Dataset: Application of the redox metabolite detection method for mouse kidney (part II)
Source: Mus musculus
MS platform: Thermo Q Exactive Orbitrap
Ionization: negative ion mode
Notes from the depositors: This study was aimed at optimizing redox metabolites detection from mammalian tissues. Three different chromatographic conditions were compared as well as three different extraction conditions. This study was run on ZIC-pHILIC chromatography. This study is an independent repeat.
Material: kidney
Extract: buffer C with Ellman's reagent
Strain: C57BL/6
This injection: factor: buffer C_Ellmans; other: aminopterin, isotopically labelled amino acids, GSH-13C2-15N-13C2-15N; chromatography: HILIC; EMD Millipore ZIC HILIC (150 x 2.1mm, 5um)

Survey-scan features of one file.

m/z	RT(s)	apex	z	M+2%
118.958	1206	4.8e5	-	-
554.755	1206	2.3e5	-	-
379.834	1206	1.1e5	1	-
282.903	1206	8.1e4	-	-
782.661	1206	7.7e4	-	-
493.785	1206	7.2e4	-	-
366.844	1207	5.6e5	1	-
488.782	1207	2.5e5	-	-
440.803	1207	1.2e5	1	-
676.696	1207	1.1e5	1	36
798.634	1207	9.8e4	-	-
178.934	1207	8.9e4	-	-
448.790	1208	4.4e5	1	20
326.852	1209	7.7e5	1	13
382.818	1209	4.7e5	1	-
570.729	1209	2.1e5	-	-
504.756	1209	2.0e5	-	-
610.723	1209	1.4e5	-	-
692.670	1209	1.2e5	1	46
466.762	1209	9.8e4	-	-
298.877	1209	9.0e4	-	-
626.697	1209	7.1e4	-	-
586.703	1210	1.4e5	-	-
94.993	1210	7.9e5	-	-
156.952	1210	6.4e5	-	-
182.931	1210	6.3e5	-	-
200.942	1210	3.8e5	-	-
216.931	1210	9.5e4	-	-
564.722	1210	9.1e4	-	-
456.776	1210	8.5e4	-	-
304.870	1210	8.5e4	-	-
464.764	1211	3.7e5	1	-
91.022	1212	7.2e5	-	-
342.826	1212	6.1e5	1	23
384.816	1212	1.1e5	-	-
708.644	1212	9.0e4	-	-
724.617	1212	8.0e4	-	-
520.730	1213	1.3e5	-	-
118.958	1213	8.7e5	-	-
602.677	1213	1.2e5	-	-
398.792	1214	3.7e5	-	-
480.738	1215	3.2e5	1	35
618.652	1215	1.5e5	-	-
400.790	1215	1.2e5	-	-
536.704	1215	9.9e4	-	-
740.591	1215	8.0e4	-	-
538.702	1215	7.4e4	-	-
322.842	1215	7.1e4	-	-
580.695	1216	1.1e5	-	-
143.108	1218	8.9e5	-	-
414.766	1218	3.9e5	-	-
416.764	1218	1.3e5	-	-
116.955	1218	9.6e4	-	-
620.651	1218	7.1e4	-	-
458.757	1221	1.2e5	-	-
94.993	1222	7.4e5	-	-
498.710	1223	1.7e5	-	-
496.712	1224	3.6e5	-	-
718.608	1224	7.3e4	-	-
896.476	1224	7.2e4	-	-
250.145	1225	8.6e4	-	-
552.677	1226	1.1e5	-	-
596.669	1227	1.9e5	-	-
598.667	1227	1.0e5	-	-
636.624	1227	1.0e5	-	-
874.495	1227	7.1e4	-	-
116.964	1228	1.2e5	-	-
135.045	1228	8.0e4	-	-
115.076	1230	5.9e5	-	-
127.076	1230	7.3e4	-	-
376.772	1231	2.8e5	-	-
95.986	1231	1.6e5	-	-
139.976	1231	1.3e5	-	-
143.108	1233	9.0e5	-	-
156.914	1233	5.1e5	-	-
200.903	1233	3.2e5	-	-
432.738	1233	1.7e5	-	-
438.772	1233	1.5e5	-	-
652.598	1233	1.2e5	-	-
134.970	1233	1.1e5	-	-
696.627	1233	8.2e4	-	-
398.818	1233	7.8e4	-	-
436.774	1234	4.1e5	-	-
512.685	1234	4.0e5	-	-
568.653	1234	9.9e4	-	-
260.906	1234	3.1e5	-	-
392.785	1234	7.7e4	-	-
336.818	1236	9.2e5	-	-
216.916	1236	5.9e5	-	-
172.926	1236	4.3e5	-	-
116.929	1236	3.9e5	-	-
338.816	1236	3.1e5	1	-
117.963	1236	2.1e5	-	-
612.644	1236	2.0e5	-	-
254.872	1236	1.7e5	-	-
536.729	1236	1.2e5	-	-
772.540	1236	1.1e5	-	-
476.728	1236	1.0e5	-	-
872.497	1236	8.2e4	-	-
750.559	1236	7.5e4	-	-
574.686	1236	7.2e4	1	-
374.774	1237	8.8e5	-	-
430.740	1237	4.1e5	-	-
74.968	1237	3.8e5	-	-
474.731	1237	2.1e5	-	-
298.862	1237	2.0e5	-	-
634.626	1237	2.0e5	-	-
118.964	1237	1.8e5	-	-
650.599	1237	1.7e5	1	-
614.642	1237	1.1e5	1	45
240.857	1237	8.1e4	-	-
554.677	1237	8.0e4	-	-
774.539	1239	8.0e4	-	-
752.557	1239	7.2e4	-	-
514.683	1240	2.2e5	-	-
116.955	1242	1.1e5	-	-
232.905	1243	1.3e5	-	-
734.582	1243	8.9e4	-	-
218.914	1243	8.9e4	-	-
94.993	1246	7.6e5	-	-
244.906	1251	1.0e5	-	-
94.993	1254	8.1e5	-	-
